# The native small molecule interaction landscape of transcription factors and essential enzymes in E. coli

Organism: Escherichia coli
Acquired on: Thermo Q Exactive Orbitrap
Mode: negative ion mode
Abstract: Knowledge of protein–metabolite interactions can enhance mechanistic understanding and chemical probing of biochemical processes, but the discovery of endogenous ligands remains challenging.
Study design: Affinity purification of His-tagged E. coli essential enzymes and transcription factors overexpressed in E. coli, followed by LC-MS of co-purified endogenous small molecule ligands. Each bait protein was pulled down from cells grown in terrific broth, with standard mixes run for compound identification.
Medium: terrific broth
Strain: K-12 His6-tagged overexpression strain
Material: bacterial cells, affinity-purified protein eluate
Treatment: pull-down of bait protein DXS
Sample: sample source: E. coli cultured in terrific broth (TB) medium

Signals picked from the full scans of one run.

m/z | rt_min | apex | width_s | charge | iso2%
344.979 | 6.58 | 1.2e5 | 8 | - | -
280.983 | 6.58 | 1.2e5 | 8 | - | -
262.976 | 6.58 | 1.0e5 | 5 | - | -
340.795 | 6.58 | 5.3e4 | 61 | - | -
217.180 | 6.58 | 5.0e4 | 10 | - | -
397.186 | 6.58 | 4.4e4 | 10 | - | -
341.233 | 6.58 | 4.3e4 | 23 | - | -
338.795 | 6.58 | 4.0e4 | 61 | - | -
151.987 | 6.58 | 3.7e4 | 103 | - | -
146.045 | 6.58 | 2.5e4 | 308 | - | -
355.204 | 6.58 | 2.5e4 | 9 | - | -
228.931 | 6.58 | 2.4e4 | 24 | - | -
122.966 | 6.58 | 2.2e4 | 31 | - | -
170.995 | 6.60 | 4.0e4 | 189 | - | -
177.091 | 6.60 | 3.3e4 | 130 | - | -
130.058 | 6.60 | 2.9e4 | 331 | - | -
201.149 | 6.60 | 2.3e4 | 26 | - | -
241.038 | 6.62 | 8.4e4 | 30 | - | -
411.347 | 6.62 | 4.7e4 | 5 | - | -
241.870 | 6.64 | 4.9e4 | 58 | - | -
327.218 | 6.64 | 3.9e4 | 31 | - | -
261.819 | 6.64 | 2.1e4 | 29 | - | -
163.075 | 6.67 | 1.0e5 | 10 | - | -
279.918 | 6.67 | 9.5e4 | 9 | - | -
255.196 | 6.67 | 8.2e4 | 51 | - | -
187.112 | 6.67 | 5.5e4 | 6 | - | -
133.065 | 6.67 | 3.5e4 | 9 | - | -
165.058 | 6.67 | 2.7e4 | 11 | - | -
358.993 | 6.67 | 2.6e4 | 20 | - | -
247.118 | 6.67 | 2.4e4 | 13 | - | -
315.108 | 6.67 | 2.0e4 | 10 | - | -
325.238 | 6.69 | 4.5e4 | 8 | - | -
180.066 | 6.69 | 2.2e4 | 9 | - | -
197.154 | 6.71 | 5.2e4 | 22 | - | -
350.897 | 6.71 | 4.7e4 | 5 | - | -
399.275 | 6.73 | 5.1e4 | 14 | - | -
116.961 | 6.73 | 3.5e4 | 61 | - | -
300.018 | 6.73 | 3.2e4 | 62 | - | -
153.018 | 6.73 | 3.2e4 | 262 | - | -
262.852 | 6.73 | 2.9e4 | 46 | - | -
355.249 | 6.73 | 2.8e4 | 9 | - | -
228.983 | 6.73 | 2.7e4 | 32 | - | -
463.291 | 6.73 | 2.5e4 | 10 | - | -
138.909 | 6.73 | 2.4e4 | 34 | - | -
301.093 | 6.73 | 2.1e4 | 8 | - | -
315.254 | 6.75 | 6.8e4 | 9 | - | -
431.219 | 6.77 | 6.2e4 | 6 | - | -
394.975 | 6.77 | 4.8e4 | 5 | - | -
225.025 | 6.79 | 2.9e4 | 15 | - | -
224.027 | 6.79 | 2.7e4 | 43 | - | -
207.102 | 6.79 | 2.3e4 | 7 | - | -
194.071 | 6.81 | 1.1e5 | 7 | - | -
248.080 | 6.81 | 5.5e4 | 19 | - | -
453.395 | 6.81 | 4.9e4 | 5 | - | -
327.254 | 6.81 | 4.8e4 | 5 | - | -
191.110 | 6.81 | 4.6e4 | 22 | - | -
112.998 | 6.81 | 3.9e4 | 346 | - | -
150.055 | 6.81 | 2.3e4 | 10 | - | -
214.832 | 6.83 | 1.5e5 | 81 | - | -
212.834 | 6.83 | 1.4e5 | 89 | - | -
127.896 | 6.83 | 1.1e5 | 113 | - | -
169.848 | 6.83 | 9.4e4 | 148 | - | -
177.040 | 6.83 | 9.1e4 | 16 | - | -
279.127 | 6.83 | 7.6e4 | 26 | - | -
216.830 | 6.83 | 6.7e4 | 66 | - | -
167.850 | 6.83 | 6.2e4 | 116 | - | -
311.223 | 6.83 | 6.0e4 | 36 | - | -
215.111 | 6.83 | 5.7e4 | 58 | - | -
150.008 | 6.83 | 5.3e4 | 12 | - | -
315.136 | 6.83 | 5.1e4 | 9 | - | -
143.914 | 6.83 | 4.3e4 | 79 | - | -
244.997 | 6.83 | 3.9e4 | 22 | - | -
227.985 | 6.83 | 3.9e4 | 37 | - | -
235.953 | 6.83 | 3.3e4 | 11 | - | -
235.097 | 6.83 | 3.3e4 | 6 | - | -
211.170 | 6.83 | 3.2e4 | 21 | - | -
116.893 | 6.83 | 3.1e4 | 68 | - | -
178.814 | 6.83 | 3.1e4 | 22 | - | -
171.847 | 6.83 | 3.0e4 | 60 | - | -
150.956 | 6.83 | 2.9e4 | 26 | - | -
186.040 | 6.83 | 2.8e4 | 78 | - | -
152.985 | 6.83 | 2.4e4 | 10 | - | -
555.260 | 6.85 | 7.0e4 | 6 | - | -
242.066 | 6.85 | 3.2e4 | 145 | - | -
185.111 | 6.85 | 3.1e4 | 54 | - | -
194.988 | 6.85 | 3.1e4 | 24 | - | -
235.871 | 6.85 | 3.0e4 | 41 | - | -
144.054 | 6.85 | 3.0e4 | 14 | - | -
371.280 | 6.85 | 3.0e4 | 5 | - | -
227.055 | 6.85 | 2.6e4 | 24 | - | -
179.034 | 6.85 | 2.5e4 | 276 | - | -
475.246 | 6.87 | 1.4e5 | 6 | - | -
267.196 | 6.87 | 7.9e4 | 12 | - | -
293.124 | 6.87 | 3.4e4 | 38 | - | -
173.099 | 6.87 | 3.4e4 | 22 | - | -
211.060 | 6.87 | 2.4e4 | 24 | - | -
383.280 | 6.89 | 7.4e4 | 17 | - | -
161.099 | 6.89 | 7.2e4 | 30 | - | -
380.032 | 6.89 | 5.3e4 | 30 | - | -
387.311 | 6.89 | 4.0e4 | 6 | - | -
261.098 | 6.89 | 3.7e4 | 65 | - | -
444.972 | 6.91 | 1.3e5 | 5 | - | -
350.896 | 6.91 | 1.3e5 | 5 | - | -
281.143 | 6.91 | 1.2e5 | 35 | - | -
348.900 | 6.91 | 1.0e5 | 5 | - | -
158.081 | 6.91 | 2.9e4 | 7 | - | -
277.144 | 6.93 | 1.3e5 | 11 | - | -
212.165 | 6.93 | 5.5e4 | 5 | - | -
118.040 | 6.93 | 2.4e4 | 15 | - | -
314.939 | 6.96 | 1.0e5 | 7 | - | -
519.272 | 6.96 | 8.8e4 | 5 | - | -
316.935 | 6.98 | 1.0e5 | 6 | - | -
147.019 | 6.98 | 7.3e4 | 427 | - | -
367.285 | 6.98 | 7.1e4 | 15 | - | -
385.296 | 6.98 | 3.8e4 | 10 | - | -
157.032 | 6.98 | 3.0e4 | 140 | - | -
172.105 | 6.98 | 2.5e4 | 7 | - | -
563.299 | 7.00 | 6.7e4 | 5 | - | -
277.180 | 7.00 | 5.7e4 | 11 | - | -
441.322 | 7.00 | 4.2e4 | 5 | - | -
243.196 | 7.02 | 1.3e5 | 6 | - | -
355.285 | 7.02 | 1.2e5 | 7 | - | -
205.126 | 7.02 | 5.3e4 | 26 | - | -
249.149 | 7.04 | 4.9e4 | 13 | - | -
355.249 | 7.04 | 2.9e4 | 5 | - | -
149.023 | 7.04 | 2.9e4 | 10 | - | -
269.176 | 7.04 | 2.6e4 | 6 | - | -
425.327 | 7.06 | 5.4e4 | 13 | - | -
651.351 | 7.06 | 4.5e4 | 5 | - | -
339.290 | 7.08 | 1.4e5 | 7 | - | -
251.201 | 7.08 | 1.1e5 | 6 | - | -
116.894 | 7.08 | 3.1e4 | 7 | - | -
283.228 | 7.10 | 1.1e5 | 12 | - | -
234.157 | 7.10 | 4.1e4 | 28 | - | -
180.066 | 7.10 | 3.3e4 | 12 | - | -
256.820 | 7.10 | 3.3e4 | 52 | - | -
163.075 | 7.12 | 1.3e5 | 29 | - | -
369.301 | 7.12 | 7.1e4 | 10 | - | -
283.137 | 7.12 | 6.2e4 | 6 | - | -
151.057 | 7.12 | 6.1e4 | 31 | - | -
187.115 | 7.12 | 4.2e4 | 22 | - | -
275.150 | 7.12 | 4.0e4 | 43 | - | -
170.118 | 7.12 | 3.8e4 | 83 | - | -
287.150 | 7.12 | 3.8e4 | 37 | - | -
218.852 | 7.12 | 3.7e4 | 64 | - | -
399.202 | 7.12 | 3.5e4 | 6 | - | -
349.186 | 7.12 | 3.5e4 | 23 | - | -
341.179 | 7.12 | 3.4e4 | 6 | - | -
369.191 | 7.12 | 3.3e4 | 22 | - | -
357.155 | 7.12 | 3.2e4 | 37 | - | -
214.071 | 7.12 | 2.9e4 | 150 | - | -
371.316 | 7.14 | 8.8e4 | 6 | - | -
243.087 | 7.14 | 7.9e4 | 41 | - | -
544.966 | 7.14 | 7.0e4 | 5 | - | -
202.071 | 7.14 | 3.8e4 | 153 | - | -
389.182 | 7.14 | 3.2e4 | 22 | - | -
114.055 | 7.14 | 2.7e4 | 15 | - | -
156.012 | 7.16 | 5.0e4 | 13 | - | -
132.922 | 7.16 | 4.1e4 | 36 | - | -
125.096 | 7.16 | 3.7e4 | 137 | - | -
175.115 | 7.18 | 7.2e4 | 25 | - | -
230.945 | 7.18 | 3.6e4 | 32 | - | -
401.254 | 7.18 | 3.6e4 | 7 | - | -
166.993 | 7.18 | 3.5e4 | 43 | - | -
307.140 | 7.18 | 3.5e4 | 31 | - | -
209.154 | 7.18 | 3.2e4 | 8 | - | -
118.931 | 7.20 | 1.0e5 | 99 | - | -
245.030 | 7.20 | 7.7e4 | 34 | - | -
309.153 | 7.20 | 6.5e4 | 7 | - | -
454.051 | 7.20 | 6.1e4 | 10 | - | -
353.306 | 7.20 | 6.0e4 | 5 | - | -
149.955 | 7.20 | 5.8e4 | 104 | - | -
357.174 | 7.20 | 5.7e4 | 5 | - | -
293.212 | 7.20 | 5.6e4 | 7 | - | -
267.124 | 7.20 | 5.3e4 | 40 | - | -
303.018 | 7.20 | 5.0e4 | 31 | - | -
299.186 | 7.20 | 4.8e4 | 23 | - | -
205.071 | 7.20 | 4.8e4 | 259 | - | -
158.045 | 7.20 | 4.4e4 | 94 | - | -
385.223 | 7.20 | 4.3e4 | 16 | - | -
247.082 | 7.20 | 4.2e4 | 61 | - | -
329.124 | 7.20 | 3.9e4 | 37 | - | -
182.045 | 7.20 | 3.8e4 | 65 | - | -
210.076 | 7.20 | 3.8e4 | 127 | - | -
182.081 | 7.20 | 3.7e4 | 94 | - | -
301.165 | 7.20 | 3.7e4 | 62 | - | -
319.140 | 7.20 | 3.6e4 | 22 | - | -
145.013 | 7.20 | 3.6e4 | 50 | - | -
323.258 | 7.20 | 3.5e4 | 7 | - | -
196.061 | 7.20 | 3.2e4 | 50 | - | -
227.055 | 7.20 | 3.1e4 | 10 | - | -
120.995 | 7.22 | 1.3e5 | 5 | - | -
365.233 | 7.22 | 8.6e4 | 5 | - | -
219.142 | 7.22 | 6.9e4 | 28 | - | -
169.122 | 7.22 | 3.6e4 | 351 | - | -
123.080 | 7.22 | 3.1e4 | 68 | - | -
271.155 | 7.22 | 2.9e4 | 8 | - | -
300.152 | 7.24 | 4.6e4 | 6 | - | -
431.229 | 7.24 | 4.3e4 | 22 | - | -
321.243 | 7.24 | 3.5e4 | 10 | - | -
